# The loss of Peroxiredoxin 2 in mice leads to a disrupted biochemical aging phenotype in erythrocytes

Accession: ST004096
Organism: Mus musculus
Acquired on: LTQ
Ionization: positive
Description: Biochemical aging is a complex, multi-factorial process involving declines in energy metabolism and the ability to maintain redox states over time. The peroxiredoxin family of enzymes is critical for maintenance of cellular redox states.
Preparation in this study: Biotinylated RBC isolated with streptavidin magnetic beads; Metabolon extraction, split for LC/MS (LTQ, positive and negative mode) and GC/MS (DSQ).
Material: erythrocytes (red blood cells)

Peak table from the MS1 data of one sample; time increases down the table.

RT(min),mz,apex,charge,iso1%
5.38,385.3,7.1e4,-,-
5.38,458.1,6.6e4,-,-
5.38,234.1,5.7e4,-,-
5.38,287.2,4.8e4,-,-
5.38,293.2,4.6e4,-,-
5.38,792.2,3.6e4,-,-
5.38,812.4,3.2e4,-,-
5.38,268.2,3.1e4,-,-
5.38,906.2,2.8e4,-,-
5.38,819.4,2.8e4,-,-
5.38,778.2,2.6e4,-,-
5.38,688.5,2.5e4,-,-
5.38,840.5,2.5e4,-,-
5.38,502.2,2.4e4,-,-
5.38,562.1,2.4e4,-,-
5.38,591.5,2.2e4,-,-
5.38,537.1,2.1e4,-,-
5.38,487.1,1.3e4,-,-
5.38,300.1,6.8e4,-,-
5.38,784.4,4.8e4,-,-
5.38,298.3,4.1e4,-,-
5.38,734.4,2.9e4,-,-
5.38,659.8,2.7e4,-,-
5.38,679.3,2.4e4,-,-
5.38,740.2,1.9e4,-,-
5.38,219.1,1.6e4,-,-
5.39,493.4,4.3e4,-,-
5.39,241.2,4.0e4,-,-
5.39,495.2,2.7e4,-,-
5.39,706.9,2.4e4,-,-
5.40,447.2,6.6e4,1,47
5.40,215.2,6.3e4,-,-
5.40,264.1,4.5e4,-,-
5.40,491.3,3.3e4,-,-
5.40,759.2,3.0e4,-,-
5.40,837.6,3.0e4,-,-
5.40,236.2,2.8e4,-,-
5.40,834.8,2.5e4,-,-
5.40,254.3,2.1e4,-,-
5.40,644.2,1.5e4,-,-
5.40,390.4,5.7e4,-,-
5.40,393.2,4.6e4,-,-
5.40,349.3,3.8e4,-,-
5.40,239.2,3.5e4,-,-
5.40,490.3,3.3e4,-,-
5.40,652.5,2.0e4,-,-
5.40,705.9,1.8e4,-,-
5.41,809.6,6.3e4,-,-
5.41,746.8,5.7e4,1,40
5.41,488.2,5.7e4,-,-
5.41,782.2,5.5e4,-,-
5.41,317.4,5.2e4,-,-
5.41,827.5,4.7e4,-,-
5.41,208.2,3.1e4,-,-
5.41,695.2,3.0e4,-,-
5.41,539.5,2.7e4,-,-
5.41,888.1,2.6e4,-,-
5.41,686.7,2.5e4,-,-
5.41,703.4,2.4e4,-,-
5.41,868.3,2.2e4,-,-
5.41,754.2,1.9e4,-,-
5.41,693.3,1.9e4,-,-
5.42,399.2,5.4e4,-,-
5.42,316.2,5.2e4,-,-
5.42,695.5,4.3e4,-,-
5.42,310.3,3.7e4,-,-
5.42,351.5,3.5e4,-,-
5.42,696.4,3.4e4,-,-
5.42,625.5,3.4e4,-,-
5.42,452.2,3.4e4,-,-
5.42,795.4,3.0e4,-,-
5.42,664.3,2.8e4,-,-
5.42,572.1,2.5e4,-,-
5.42,888.4,2.4e4,-,-
5.42,843.2,2.2e4,-,-
5.42,797.2,2.2e4,-,-
5.42,707.4,1.6e4,-,-
5.42,804.8,6.2e4,-,-
5.42,449.4,6.1e4,-,-
5.42,534.3,4.5e4,-,-
5.42,648.0,4.2e4,-,-
5.42,561.3,2.4e4,-,-
5.42,681.9,2.1e4,-,-
5.42,685.3,1.8e4,-,-
5.42,748.4,1.8e4,-,-
5.43,263.3,6.4e4,-,-
5.43,568.3,5.7e4,-,-
5.43,285.2,5.5e4,-,-
5.43,872.6,3.6e4,-,-
5.43,570.4,3.3e4,-,-
5.43,768.6,2.8e4,-,-
5.43,778.4,2.0e4,-,-
5.43,866.4,2.0e4,-,-
5.43,792.6,1.6e4,-,-
5.44,512.3,4.4e4,-,-
5.44,659.4,3.8e4,-,-
5.44,600.1,2.3e4,-,-
5.44,861.2,2.3e4,-,-
5.44,863.9,2.3e4,-,-
5.44,699.5,1.6e4,-,-
5.44,438.2,7.0e4,-,-
5.44,455.2,6.3e4,-,-
5.44,363.1,5.8e4,-,-
5.44,494.4,4.5e4,-,-
5.44,451.1,3.9e4,-,-
5.44,495.5,3.4e4,-,-
5.44,646.8,3.3e4,-,-
5.44,513.1,3.1e4,-,-
5.44,231.2,2.4e4,-,-
5.44,779.3,2.3e4,-,-
5.44,615.2,2.2e4,-,-
5.44,571.1,2.0e4,-,-
5.44,564.3,1.9e4,-,-
5.45,807.0,7.1e4,1,68
5.45,409.2,7.0e4,-,-
5.45,438.5,4.5e4,-,-
5.45,832.6,4.5e4,-,-
5.45,453.3,4.5e4,-,-
5.45,773.5,3.3e4,-,-
5.45,790.9,3.3e4,-,-
5.45,537.6,3.2e4,-,-
5.45,819.5,3.1e4,-,-
5.45,903.6,2.8e4,-,-
5.45,496.3,2.6e4,-,-
5.45,228.3,2.6e4,-,-
5.45,760.1,2.5e4,-,-
5.45,220.1,2.2e4,-,-
5.45,702.4,2.1e4,-,-
5.45,593.5,2.0e4,-,-
5.45,883.9,2.0e4,-,-
5.45,137.1,1.5e4,-,-
5.45,554.3,7.4e4,1,49
5.45,812.8,6.0e4,-,-
5.45,486.2,4.3e4,-,-
5.45,637.5,4.2e4,-,-
5.45,576.4,3.1e4,-,-
5.45,638.4,3.0e4,-,-
5.45,754.6,2.6e4,-,-
5.45,706.3,2.5e4,-,-
5.45,758.7,2.2e4,-,-
5.45,262.1,1.6e4,-,-
5.45,536.8,1.4e4,-,-
5.46,432.4,6.1e4,-,-
5.46,550.3,6.1e4,-,-
5.46,511.5,5.0e4,-,-
5.46,574.3,3.9e4,1,36
5.46,777.9,3.5e4,-,-
5.46,846.3,3.4e4,-,-
5.46,485.3,3.3e4,-,-
5.46,700.3,2.8e4,-,-
5.46,762.1,2.2e4,-,-
5.46,233.3,2.2e4,-,-
5.46,666.3,2.2e4,-,-
5.46,910.3,2.1e4,-,-
5.46,742.1,2.0e4,-,-
5.46,642.5,1.6e4,-,-
5.47,326.2,5.8e4,-,-
5.47,808.8,4.3e4,-,-
5.47,510.4,3.4e4,-,-
5.47,511.1,3.4e4,-,-
5.47,719.7,3.1e4,-,-
5.47,364.2,3.1e4,-,-
5.47,840.4,2.4e4,-,-
5.47,616.5,2.2e4,-,-
5.47,347.3,1.8e4,-,-
5.47,709.7,1.5e4,-,-
5.47,193.1,9.4e3,-,-
5.47,506.3,3.5e4,-,-
5.47,133.1,3.1e4,-,-
5.47,716.1,2.8e4,-,-
5.47,619.8,2.4e4,-,-
5.47,871.0,1.5e4,-,-
5.48,322.2,6.3e4,-,-
5.48,812.1,6.2e4,-,-
5.48,407.3,5.4e4,-,-
5.48,736.3,5.3e4,1,48
5.48,823.4,4.8e4,-,-
5.48,818.5,4.6e4,-,-
5.48,741.5,4.6e4,-,-
5.48,834.5,4.0e4,-,-
5.48,881.9,3.6e4,-,-
5.48,610.0,3.6e4,-,-
5.48,747.3,3.3e4,-,-
5.48,847.4,3.3e4,-,-
5.48,738.3,3.1e4,-,-
5.48,751.6,3.1e4,-,-
5.48,570.5,3.0e4,-,-
5.48,674.9,2.8e4,-,-
5.48,712.8,2.5e4,-,-
5.48,667.2,2.4e4,-,-
5.49,578.5,4.8e4,-,-
5.49,505.3,4.3e4,-,-
5.49,467.5,4.2e4,-,-
5.49,556.2,3.9e4,-,-
5.49,718.5,3.8e4,-,-
5.49,624.2,3.7e4,-,-
5.49,579.8,3.2e4,-,-
5.49,740.4,3.0e4,-,-
5.49,713.6,2.6e4,-,-
5.49,717.5,2.3e4,-,-
5.49,515.4,2.2e4,-,-
5.49,652.0,2.1e4,-,-
5.49,221.2,1.9e4,-,-
5.49,163.2,1.8e4,-,-
5.49,191.2,1.7e4,-,-
5.49,817.7,3.9e4,-,-
5.49,365.2,2.9e4,-,-
5.49,904.3,2.9e4,-,-
5.49,739.2,2.7e4,-,-
5.49,656.5,2.0e4,-,-
5.49,768.0,1.9e4,-,-
5.49,658.5,1.3e4,-,-
5.49,884.9,1.3e4,-,-
5.50,424.1,6.5e4,-,-
5.50,607.1,5.6e4,-,-
5.50,166.1,5.2e4,-,-
5.50,492.3,4.6e4,-,-
5.50,692.4,3.8e4,-,-
5.50,514.2,3.5e4,-,-
5.50,694.5,3.2e4,-,-
5.50,306.3,3.2e4,-,-
5.50,350.3,3.0e4,-,-
5.50,888.2,1.8e4,-,-
5.50,842.5,5.4e4,-,-
5.50,321.2,5.0e4,-,-
5.50,820.7,3.8e4,-,-
5.50,448.1,3.5e4,-,-
5.50,762.5,3.1e4,-,-
5.50,565.7,2.7e4,-,-
5.50,742.6,2.6e4,-,-
5.50,727.9,2.5e4,-,-
5.50,889.2,2.3e4,-,-
5.50,592.4,2.0e4,-,-
5.50,759.7,1.8e4,-,-
5.50,755.5,1.6e4,-,-
5.50,134.3,1.6e4,-,-
5.51,516.3,6.9e4,-,-
5.51,604.3,5.9e4,1,59
5.51,560.4,5.6e4,-,-
5.51,453.3,4.7e4,-,-
5.51,366.3,4.2e4,-,-
5.51,517.3,4.2e4,-,-
5.51,903.5,2.7e4,-,-
5.51,565.4,2.7e4,-,-
5.51,611.3,2.7e4,-,-
5.51,775.4,2.6e4,-,-
5.51,211.2,2.1e4,-,-
5.52,561.4,3.7e4,-,-
5.52,639.4,2.6e4,-,-
5.52,374.1,2.4e4,-,-
5.52,784.5,6.0e4,1,74
5.52,694.0,3.9e4,-,-
5.52,688.5,3.0e4,-,-
5.52,778.4,2.6e4,-,-
5.52,756.8,2.4e4,-,-
5.52,732.4,2.0e4,-,-
5.52,760.4,1.9e4,-,-
5.52,906.5,1.8e4,-,-
5.52,701.5,1.8e4,-,-
5.52,569.4,1.4e4,-,-
5.53,594.3,5.8e4,-,-
5.53,580.4,4.0e4,-,-
5.53,663.4,3.5e4,-,-
5.53,664.4,3.1e4,-,-
5.53,689.5,2.2e4,-,-
5.53,859.6,1.7e4,-,-
5.54,648.4,4.8e4,-,-
5.54,467.1,4.2e4,-,-
5.54,600.3,4.1e4,-,-
5.54,856.7,3.6e4,-,-
5.54,719.6,3.5e4,1,46
5.54,317.2,3.2e4,-,-
5.54,388.3,2.8e4,-,-
5.54,630.5,2.8e4,-,-
5.54,710.3,2.7e4,-,-
5.54,892.0,2.3e4,-,-
5.54,686.0,2.3e4,-,-
5.54,513.8,2.2e4,-,-
5.54,743.0,1.9e4,-,-
5.54,865.5,1.8e4,-,-
5.54,213.2,1.4e4,-,-
5.55,243.2,7.1e4,-,-
5.55,466.1,6.7e4,-,-
5.55,807.7,6.1e4,-,-
5.55,875.5,6.0e4,-,-
5.55,586.1,5.6e4,-,-
5.55,837.5,5.5e4,-,-
5.55,816.6,4.4e4,-,-
5.55,468.2,4.3e4,-,-
5.55,834.7,4.2e4,-,-
5.55,649.5,4.1e4,-,-
5.55,675.5,3.2e4,1,37
5.55,534.4,3.0e4,-,-
5.55,845.5,2.8e4,-,-
5.55,704.1,1.7e4,-,-
5.55,473.4,5.3e4,-,-
5.55,512.3,4.5e4,-,-
5.55,598.2,4.2e4,-,-
5.55,244.2,3.3e4,-,-
5.55,916.5,3.1e4,-,-
5.55,513.4,2.7e4,-,-
5.55,624.4,2.5e4,-,-
5.55,774.1,2.2e4,-,-
5.55,898.8,2.0e4,-,-
5.55,642.3,2.0e4,-,-
5.55,976.1,2.0e4,-,-
5.55,237.2,1.9e4,-,-
5.55,770.3,1.8e4,-,-
5.55,725.3,1.5e4,-,-
5.56,385.3,4.8e4,-,-
5.56,783.4,4.2e4,-,-
5.56,668.2,3.4e4,1,67
5.56,754.2,2.6e4,-,-
5.56,554.4,2.5e4,-,-
5.56,674.4,2.4e4,-,-
5.56,745.6,2.1e4,-,-
5.56,267.3,2.1e4,-,-
5.56,282.3,2.0e4,-,-
5.56,579.4,1.9e4,-,-
5.56,618.4,1.6e4,-,-
5.56,341.3,5.8e4,-,-
5.56,486.2,5.4e4,-,-
5.56,424.3,5.3e4,-,-
5.56,337.2,5.1e4,-,-
5.56,667.5,3.9e4,-,-
5.56,381.2,3.7e4,-,-
5.56,631.8,2.7e4,-,-
5.56,559.5,2.4e4,-,-
5.56,662.5,2.1e4,-,-
5.57,811.5,7.3e4,1,55
5.57,558.1,7.3e4,-,-
5.57,665.4,7.2e4,-,-
5.57,427.2,6.6e4,-,-
5.57,328.2,6.2e4,-,-
5.57,846.5,4.6e4,-,-
5.57,591.4,4.2e4,-,-
5.57,509.2,3.2e4,-,-
5.57,870.5,3.0e4,-,-
5.57,864.5,2.8e4,-,-
5.57,609.4,2.3e4,-,-
5.57,488.1,2.0e4,-,-
5.57,683.5,1.9e4,-,-
5.57,654.1,1.8e4,-,-
5.58,508.1,5.6e4,-,-
5.58,506.2,5.3e4,-,-
5.58,666.3,5.3e4,-,-
5.58,313.4,5.1e4,-,-
5.58,224.1,4.6e4,-,-
5.58,833.6,4.3e4,-,-
5.58,831.6,3.8e4,-,-
5.58,291.6,3.6e4,-,-
5.58,634.5,3.5e4,-,-
5.58,351.3,3.4e4,-,-
5.58,871.4,3.1e4,-,-
5.58,319.2,2.8e4,-,-
5.58,764.7,2.5e4,-,-
5.58,637.4,2.3e4,-,-
5.58,705.9,2.0e4,-,-
5.58,213.0,1.9e4,-,-
5.58,690.2,1.7e4,-,-
5.58,260.2,1.1e4,-,-
5.58,834.4,6.1e4,-,-
5.58,452.2,5.6e4,-,-
5.58,838.6,5.3e4,1,61
5.58,822.6,5.2e4,-,-
5.58,540.3,5.0e4,-,-
5.58,606.4,2.4e4,-,-
5.58,774.8,2.0e4,-,-
5.58,620.4,1.8e4,-,-
5.58,905.6,1.7e4,-,-
5.58,587.3,1.5e4,-,-
5.58,670.3,1.5e4,-,-
5.58,797.4,1.4e4,-,-
5.59,695.3,5.9e4,1,51
5.59,566.6,3.2e4,-,-
5.59,697.4,2.7e4,-,-
5.59,866.5,2.6e4,-,-
5.59,680.2,2.3e4,-,-
5.59,683.1,2.0e4,-,-
5.59,352.3,2.0e4,-,-
5.59,716.6,2.0e4,-,-
5.59,571.9,1.9e4,-,-
5.59,886.2,1.9e4,-,-
5.59,577.4,1.6e4,-,-
5.60,407.7,4.7e4,-,-
5.60,556.2,3.5e4,-,-
5.60,886.7,3.4e4,-,-
5.60,495.2,3.4e4,-,-
5.60,399.2,2.9e4,-,-
5.60,212.2,2.8e4,-,-
5.60,302.2,2.7e4,-,-
5.60,790.5,2.6e4,-,-
5.60,681.6,2.5e4,-,-
5.60,259.4,2.4e4,-,-
5.60,348.1,2.4e4,-,-
5.60,225.2,2.3e4,-,-
5.60,235.2,2.1e4,-,-
5.60,178.2,2.1e4,-,-
5.60,423.2,2.0e4,-,-
5.60,687.0,1.8e4,-,-
